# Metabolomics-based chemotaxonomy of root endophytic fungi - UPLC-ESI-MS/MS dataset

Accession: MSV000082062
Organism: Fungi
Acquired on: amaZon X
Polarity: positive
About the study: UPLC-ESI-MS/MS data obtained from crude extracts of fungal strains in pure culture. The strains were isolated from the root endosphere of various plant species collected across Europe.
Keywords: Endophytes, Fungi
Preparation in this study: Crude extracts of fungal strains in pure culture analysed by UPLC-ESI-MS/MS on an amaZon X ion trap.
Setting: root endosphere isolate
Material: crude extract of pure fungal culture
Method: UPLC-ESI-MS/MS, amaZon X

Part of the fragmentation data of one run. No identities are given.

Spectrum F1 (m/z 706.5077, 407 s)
284.013:26 285.025:17 296.007:30 297.021:11 352.035:100 353.023:66 353.973:12 391.977:4 398.166:29 399.135:6 560.282:74 561.358:19 562.280:8 659.310:5 673.229:11 674.296:10 686.262:13 687.290:13 688.237:10 689.241:10 701.381:5 703.369:6

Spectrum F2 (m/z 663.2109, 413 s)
204.943:15 232.948:8 234.951:58 262.914:17 277.091:12 295.068:37 302.965:7 313.101:52 314.974:25 332.975:100 348.967:7 551.223:9 607.274:14 625.206:7 627.298:14 631.408:7 633.379:13 642.224:39 643.217:40 644.299:26 645.275:55 646.281:8

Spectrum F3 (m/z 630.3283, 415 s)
300.990:5 315.038:5 322.943:5 325.999:38 326.910:7 329.939:6 333.039:5 338.924:5 342.141:5 364.072:8 370.956:11 443.168:6 511.199:56 533.178:100 551.176:8 561.020:6 592.201:7 593.237:6 610.214:24 611.214:19 612.211:37 613.203:15

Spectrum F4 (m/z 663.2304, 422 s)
204.916:24 234.976:57 262.940:17 286.940:11 295.048:36 304.962:11 313.054:54 314.978:23 332.940:100 334.004:9 348.970:9 607.257:11 625.180:26 627.178:37 631.345:22 632.335:10 633.418:9 643.044:9 643.338:18 644.173:17 645.254:64 646.239:18

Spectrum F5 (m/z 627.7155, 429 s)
234.872:17 312.894:16 314.918:22 383.032:11 449.126:18 463.022:20 466.020:13 497.056:11 544.961:13 559.017:32 572.342:14 573.180:13 589.433:11 590.267:19 591.090:17 591.288:13 592.345:13 607.313:100 608.206:65 609.163:92 610.259:50 611.147:44

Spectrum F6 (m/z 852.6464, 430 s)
380.168:2 391.968:3 398.208:20 399.184:6 406.035:2 467.002:2 479.113:2 480.130:2 481.087:2 560.299:5 561.202:2 706.429:100 707.414:44 708.411:10 815.288:1 816.238:1 831.424:2 832.332:5 833.453:5 834.373:3 835.404:1 850.506:2

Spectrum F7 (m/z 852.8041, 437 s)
380.175:3 391.025:2 391.978:8 398.190:22 399.172:6 420.040:2 436.015:9 437.011:3 438.072:7 451.047:3 454.023:5 560.289:5 565.031:6 567.116:2 706.445:100 707.428:46 708.379:10 771.128:2 814.370:2 832.412:3 833.339:5 834.359:4

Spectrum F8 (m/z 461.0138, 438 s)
214.973:5 217.014:5 264.960:5 283.049:6 301.002:4 327.074:5 333.000:4 390.979:5 395.069:8 397.127:12 398.077:7 399.091:5 400.968:5 405.138:12 423.107:32 424.058:8 425.053:31 425.877:4 441.060:64 442.048:21 443.109:100 444.077:19

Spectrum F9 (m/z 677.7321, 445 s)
386.128:7 387.161:5 388.163:14 389.027:3 390.031:3 403.191:2 404.107:11 421.137:12 422.157:4 423.311:1 449.211:2 501.231:2 641.293:2 645.313:4 647.420:100 648.412:44 649.381:15 657.238:6 658.309:5 659.311:9 660.241:2 660.464:2

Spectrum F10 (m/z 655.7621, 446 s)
349.021:3 364.111:2 488.857:2 489.926:3 491.135:2 539.235:2 541.177:2 546.335:2 584.383:12 585.386:8 601.292:4 602.376:63 603.385:15 618.362:5 619.436:27 620.386:100 621.373:27 635.371:6 636.435:3 637.388:99 638.407:54 639.366:5

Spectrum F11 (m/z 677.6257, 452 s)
328.977:4 331.022:3 386.172:5 387.067:5 388.117:15 403.097:3 404.129:9 421.087:10 423.178:4 590.181:4 607.188:5 628.211:5 629.245:4 631.336:4 645.375:10 647.415:100 648.422:33 649.427:8 657.322:15 658.224:18 659.258:16 660.268:13

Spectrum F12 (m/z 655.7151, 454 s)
348.995:2 364.151:2 474.039:2 567.366:3 584.396:13 585.339:3 591.222:2 601.385:3 602.424:53 603.343:14 607.267:2 617.423:2 618.386:3 619.428:22 620.424:82 621.390:19 635.265:8 636.253:11 636.375:2 637.411:100 638.358:41 639.397:7

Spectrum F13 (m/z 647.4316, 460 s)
204.939:21 232.974:19 234.932:28 250.928:37 272.985:21 302.947:17 305.918:35 313.004:22 314.970:76 325.984:16 326.963:21 330.955:47 332.948:76 348.945:42 385.978:100 403.916:50 584.313:16 611.249:29 627.286:70 628.269:60 629.230:49 630.050:16

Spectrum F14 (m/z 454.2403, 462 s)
194.962:1 281.990:3 322.975:100 323.968:17 393.021:5 435.054:1 435.986:14 436.982:4

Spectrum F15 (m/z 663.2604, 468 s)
204.941:25 232.891:25 242.953:10 250.930:52 270.992:10 276.897:12 278.959:33 279.154:14 284.992:14 302.924:13 312.947:32 330.906:58 332.837:11 348.975:100 607.327:15 614.412:12 627.294:22 632.452:10 643.231:38 644.386:95 645.273:54 646.258:41

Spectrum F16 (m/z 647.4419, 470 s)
204.953:20 234.965:39 244.937:16 263.024:26 279.126:26 280.130:17 312.933:44 314.982:78 315.910:17 330.991:50 332.975:100 333.957:18 385.970:35 593.262:15 609.263:45 610.230:26 612.174:19 627.226:100 627.874:15 628.198:51 629.218:99 630.191:38

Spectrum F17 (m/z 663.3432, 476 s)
204.955:22 232.872:43 250.931:69 278.918:33 294.956:26 302.935:28 312.995:34 314.989:25 330.956:95 348.937:64 349.971:22 551.294:30 595.253:35 607.276:27 617.241:21 627.257:45 632.392:43 633.391:57 643.223:90 644.285:90 645.242:100 646.202:56

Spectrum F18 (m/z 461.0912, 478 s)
221.151:3 230.952:4 244.977:3 263.030:3 281.136:5 282.947:4 297.025:3 298.955:2 306.970:2 347.042:3 389.124:6 405.168:4 407.134:40 408.101:17 423.077:9 424.070:7 425.098:29 426.106:7 441.091:100 442.065:47 443.091:54 444.097:18

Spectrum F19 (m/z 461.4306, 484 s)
283.057:3 284.983:1 286.026:1 303.083:4 401.145:1 406.812:1 407.125:5 408.223:1 425.132:10 426.121:4 441.101:1 442.086:1 443.109:100 444.093:36

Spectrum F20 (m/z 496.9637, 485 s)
200.866:7 236.803:10 271.931:15 280.959:10 281.945:14 322.934:26 324.053:7 370.971:19 380.051:8 381.011:8 382.960:7 392.954:100 393.951:24 415.093:11 415.992:59 416.323:6 416.987:15 452.044:7 459.269:7 462.042:33 478.070:23 480.139:71

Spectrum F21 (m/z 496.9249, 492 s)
172.990:3 182.990:3 218.040:6 236.070:10 271.983:20 322.983:39 323.919:12 350.065:3 366.990:3 371.033:3 382.035:4 392.983:33 393.942:9 415.020:5 427.973:6 462.132:7 477.079:4 478.132:100 478.770:3 479.112:31 479.877:6 480.233:8

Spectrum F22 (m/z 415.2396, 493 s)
119.051:100 127.000:14 157.056:11 198.035:38 259.048:8 271.047:15 276.878:8 278.944:11 295.039:21 316.979:8 345.957:16 347.959:11 352.929:8 356.880:9 359.967:15 367.959:11 373.867:8 381.988:56 394.998:21 396.020:20 397.029:29 398.997:11

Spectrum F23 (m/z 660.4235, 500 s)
227.981:14 230.977:14 232.911:26 242.955:15 250.906:37 284.944:18 312.979:55 328.947:14 330.935:100 344.061:14 348.983:33 386.051:28 387.084:63 388.059:18 389.069:52 404.051:13 623.157:27 630.357:47 640.215:20 641.239:54 642.313:24 643.227:25

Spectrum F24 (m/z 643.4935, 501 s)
232.912:17 250.958:15 273.006:14 291.031:15 314.946:29 328.948:17 330.914:39 332.981:30 348.930:22 499.126:20 589.227:15 605.286:27 606.262:17 607.179:33 608.279:19 611.293:26 612.212:15 613.229:17 623.272:93 624.234:49 625.264:100 626.270:35

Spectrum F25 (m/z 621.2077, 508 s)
204.944:20 232.890:22 243.001:18 250.953:28 258.926:9 278.922:10 285.035:19 289.031:12 302.985:21 312.958:37 330.944:75 331.976:9 332.979:10 348.951:46 537.990:12 584.342:30 585.402:13 586.197:9 601.229:48 602.343:97 603.221:100 604.340:22

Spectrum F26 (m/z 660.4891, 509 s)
204.990:21 230.976:14 232.922:24 250.925:52 278.900:14 284.996:17 302.991:29 312.959:37 330.951:100 348.959:89 386.080:17 387.050:21 576.070:13 623.122:14 625.203:15 629.258:26 630.382:34 639.393:23 640.379:37 641.244:48 642.277:21 643.311:42

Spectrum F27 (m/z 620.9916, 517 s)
232.933:13 250.900:10 272.959:24 290.964:15 312.984:29 314.968:26 330.987:54 333.036:31 348.959:40 350.958:13 432.031:10 506.995:17 561.206:10 565.206:10 582.442:14 584.159:11 586.253:26 600.327:74 601.280:84 602.327:91 603.234:100 604.286:11

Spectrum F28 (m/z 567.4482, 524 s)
199.060:2 265.007:4 267.044:9 298.933:3 303.109:2 331.135:2 345.005:3 359.023:2 387.091:74 388.072:21 389.018:5 389.249:2 405.091:100 406.093:24 530.212:24 531.224:12 532.110:3 547.081:3 547.263:2 548.207:24 549.231:13 550.036:2

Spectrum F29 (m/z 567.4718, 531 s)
235.991:10 264.984:9 265.977:43 306.998:14 322.994:92 323.968:25 387.050:62 392.993:15 405.060:96 405.921:14 436.005:14 453.926:9 500.129:16 504.207:11 529.192:26 530.102:21 531.279:15 532.293:10 547.243:57 548.204:100 549.262:54 550.199:36

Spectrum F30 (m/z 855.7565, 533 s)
426.805:4 498.155:12 499.042:5 570.168:4 644.484:5 707.396:25 708.532:10 738.171:4 743.265:5 783.171:5 790.322:6 793.400:4 809.389:11 818.374:5 818.867:4 820.445:6 826.537:4 835.449:14 836.340:20 837.419:14 838.281:5 853.543:100

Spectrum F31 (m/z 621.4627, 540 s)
201.024:4 302.995:3 312.936:3 330.963:8 348.981:7 368.980:5 401.055:8 423.009:18 441.077:3 477.070:9 495.155:7 529.104:12 530.123:4 551.141:16 569.173:15 583.201:3 586.231:2 600.438:6 601.237:100 602.204:39 603.245:18 604.279:4

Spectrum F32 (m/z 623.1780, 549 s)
258.915:6 312.944:6 330.985:10 351.048:6 368.945:8 422.995:17 424.016:8 440.956:7 477.048:13 495.065:14 540.072:6 551.117:29 569.117:14 570.083:6 586.286:7 588.365:7 602.704:10 603.285:100 604.239:63 605.228:31 606.318:9 621.344:8

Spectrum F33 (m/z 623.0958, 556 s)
288.939:4 334.966:7 335.981:6 354.846:4 409.987:5 435.046:4 441.096:4 506.128:12 508.998:5 520.164:4 551.108:5 564.170:7 585.252:8 586.382:8 587.277:8 602.213:7 602.482:5 603.319:50 604.310:33 605.258:21 606.390:4 621.335:100

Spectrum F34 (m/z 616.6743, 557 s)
284.898:6 318.076:11 319.162:11 327.069:6 330.954:9 332.947:25 416.110:7 459.054:30 502.141:12 504.137:6 546.079:7 548.112:7 580.124:8 580.381:8 582.222:9 596.264:22 597.156:17 597.346:18 598.095:15 598.406:27 598.817:12 599.292:100

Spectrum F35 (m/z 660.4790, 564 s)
316.886:4 330.887:9 403.046:5 530.212:4 546.016:6 547.990:6 549.111:4 576.106:5 597.281:10 598.149:5 599.267:5 619.351:100 620.357:26 622.279:5 622.713:4 625.179:4 627.225:7 631.268:5 640.323:14 641.244:23 642.329:9 643.232:16

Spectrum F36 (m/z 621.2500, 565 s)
236.993:14 302.990:15 306.957:19 312.877:15 330.967:29 331.952:14 333.019:17 348.884:22 354.952:13 385.929:13 519.129:14 536.051:17 536.979:21 538.044:14 539.041:14 584.265:22 585.183:22 586.293:27 601.303:95 602.390:88 603.297:100 604.238:36

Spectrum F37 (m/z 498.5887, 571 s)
236.048:11 237.023:1 478.244:3 480.209:100 481.239:26 482.180:1

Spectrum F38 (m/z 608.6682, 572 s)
236.062:2 478.239:38 479.237:15 496.242:100 497.218:32 554.332:7 555.340:3 571.285:1 572.365:28 573.365:9 588.393:2 589.430:3 590.336:39 590.790:1 591.334:11

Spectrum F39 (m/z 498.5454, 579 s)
144.054:1 236.048:11 237.042:2 386.031:1 478.327:5 479.325:2 480.227:100 481.170:30

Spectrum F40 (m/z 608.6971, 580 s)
236.037:2 338.007:2 379.747:1 478.195:36 479.248:13 494.148:1 496.215:100 497.244:28 523.034:1 554.412:3 555.205:1 561.240:1 563.149:1 570.312:1 572.329:6 573.241:3 588.334:5 589.225:4 589.597:2 590.357:15 591.356:6 606.278:3

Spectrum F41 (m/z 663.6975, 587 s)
313.009:49 330.913:37 332.020:29 332.959:32 349.007:32 407.144:24 446.056:24 551.141:60 552.289:28 589.266:65 590.261:30 603.174:23 607.326:52 625.320:39 628.318:30 633.343:60 634.433:25 643.291:92 644.207:59 645.316:100 646.314:55 647.223:24

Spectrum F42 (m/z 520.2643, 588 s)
197.077:5 198.028:5 202.880:5 315.016:8 354.149:4 384.965:4 399.251:5 406.042:7 407.065:6 407.995:100 409.047:34 417.029:10 431.987:6 433.030:22 433.193:11 434.170:12 451.963:8 475.122:8 500.172:9 502.204:11 502.549:6 503.126:7

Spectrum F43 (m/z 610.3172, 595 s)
236.090:2 480.232:56 481.224:17 496.312:4 497.335:1 498.243:100 499.233:14 590.416:1 592.394:1

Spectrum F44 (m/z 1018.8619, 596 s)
489.140:23 617.307:9 619.325:9 633.126:12 665.342:15 666.337:9 843.435:9 871.452:34 888.469:16 889.485:9 906.524:8 970.533:9 973.550:18 974.495:9 982.518:9 988.544:14 998.568:11 999.523:10 1000.558:65 1001.524:100 1002.547:28 1013.677:10

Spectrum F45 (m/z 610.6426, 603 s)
236.048:5 480.211:41 481.229:15 498.243:100 499.221:21

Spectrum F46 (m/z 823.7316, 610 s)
368.998:25 423.034:53 424.002:15 477.036:24 569.202:40 570.133:18 623.205:100 624.273:30 677.283:44 678.302:19 695.316:38 751.293:92 752.242:19 755.271:16 769.312:45 770.266:28 779.519:18 780.500:34 803.447:51 804.344:44 805.390:38 821.543:30

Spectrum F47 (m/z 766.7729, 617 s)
291.140:18 335.019:8 339.048:7 467.744:7 578.210:9 609.152:7 618.312:8 623.211:13 635.349:12 667.193:11 683.338:7 703.173:12 730.441:14 738.403:8 746.330:17 746.505:7 747.281:37 747.455:14 748.324:12 748.552:8 749.437:100 750.346:22

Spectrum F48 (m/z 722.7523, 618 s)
247.036:7 291.070:19 335.065:9 478.237:13 496.254:27 497.197:8 608.386:10 622.214:8 654.279:8 656.228:8 657.282:8 675.347:17 686.385:8 687.264:7 689.137:8 702.203:15 702.417:9 703.190:16 704.282:19 704.565:7 705.394:100 706.465:20

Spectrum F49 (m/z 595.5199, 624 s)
243.009:23 331.099:49 346.923:25 394.887:33 395.110:27 398.875:20 442.866:19 469.081:98 477.130:25 481.069:28 482.168:25 484.096:26 494.794:23 509.126:61 510.088:22 511.117:26 553.103:33 555.132:100 575.218:59 576.211:53 577.193:43 578.358:41

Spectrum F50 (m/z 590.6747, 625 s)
291.210:22 309.893:9 354.030:10 394.676:7 446.965:7 447.148:10 449.133:7 467.031:14 476.118:6 480.055:7 505.997:15 506.942:7 508.066:13 509.101:11 528.994:7 545.234:7 556.181:6 570.371:22 571.371:25 572.284:19 573.261:100 574.268:22

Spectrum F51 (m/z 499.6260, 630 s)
236.047:7 237.980:3 268.053:2 343.040:2 351.017:7 351.190:3 352.079:4 369.132:100 370.190:28 370.949:5 372.180:2 439.078:5 453.011:3 455.123:3 457.055:2 466.068:4 479.161:6 480.177:23 480.813:6 481.149:32 482.195:56 483.248:9

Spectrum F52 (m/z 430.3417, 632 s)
219.983:3 269.020:6 284.013:4 287.009:4 287.993:3 290.022:3 291.053:3 311.109:100 312.197:10 315.121:3 316.072:3 317.009:5 324.147:5 325.239:15 326.216:4 344.928:4 357.090:4 368.097:3 383.036:4 410.091:36 411.043:18 412.114:15

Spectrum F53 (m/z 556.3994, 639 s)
177.003:4 199.036:9 256.991:3 257.166:4 283.188:13 284.264:5 301.020:6 302.061:2 309.027:2 371.000:10 372.006:3 443.082:2 450.999:2 451.210:4 453.969:3 494.996:2 495.242:3 509.217:2 536.157:5 538.238:3 539.244:100 540.259:22

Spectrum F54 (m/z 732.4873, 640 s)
428.089:9 483.166:24 499.114:50 500.142:13 616.322:15 617.278:19 619.288:13 620.269:9 627.264:11 646.226:9 648.126:16 663.355:9 667.313:100 668.345:39 669.269:25 673.279:9 698.164:9 712.427:32 713.230:24 713.425:10 714.306:22 715.303:21

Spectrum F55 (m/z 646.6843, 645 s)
251.055:7 266.051:4 266.979:3 295.991:16 297.010:29 297.993:5 372.168:5 373.111:16 375.123:28 376.067:6 390.085:18 418.155:3 531.161:5 562.852:3 598.364:3 616.410:100 617.361:37 618.409:9 625.934:5 626.258:7 627.302:6 628.418:6

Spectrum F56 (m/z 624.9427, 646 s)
570.382:15 571.381:12 576.398:2 588.422:60 589.396:23 606.407:100 606.905:2 607.373:43 607.916:2

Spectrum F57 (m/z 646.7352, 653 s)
250.985:19 297.030:14 306.763:13 307.972:18 330.874:12 333.017:16 375.151:14 386.014:14 533.100:24 534.267:14 562.999:18 565.038:16 574.260:34 584.208:13 590.225:12 616.422:27 617.505:16 626.236:22 626.427:22 627.239:100 628.329:56 629.255:30

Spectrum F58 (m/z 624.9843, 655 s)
296.008:5 312.992:4 387.032:5 447.052:3 466.150:4 511.116:7 541.933:4 555.118:3 556.205:4 570.414:14 571.435:7 576.337:7 578.544:4 579.228:9 587.315:7 588.388:45 589.407:22 604.429:10 605.327:12 606.398:100 607.343:51 608.173:4

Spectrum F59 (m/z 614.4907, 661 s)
177.044:5 220.963:9 264.943:4 282.082:4 311.200:4 315.075:6 327.067:6 371.106:9 396.984:7 415.038:100 416.018:21 448.086:5 452.223:8 483.999:4 500.271:5 501.218:9 567.101:5 594.335:8 596.386:6 597.302:43 598.181:5 598.378:6

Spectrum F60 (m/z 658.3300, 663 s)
269.931:24 320.946:23 370.019:16 386.018:17 440.958:16 449.921:19 459.060:100 462.039:28 487.938:16 509.108:29 525.300:17 544.175:53 574.150:59 575.169:23 591.213:18 611.289:22 611.944:22 638.349:79 639.322:72 639.624:21 640.387:39 641.312:87
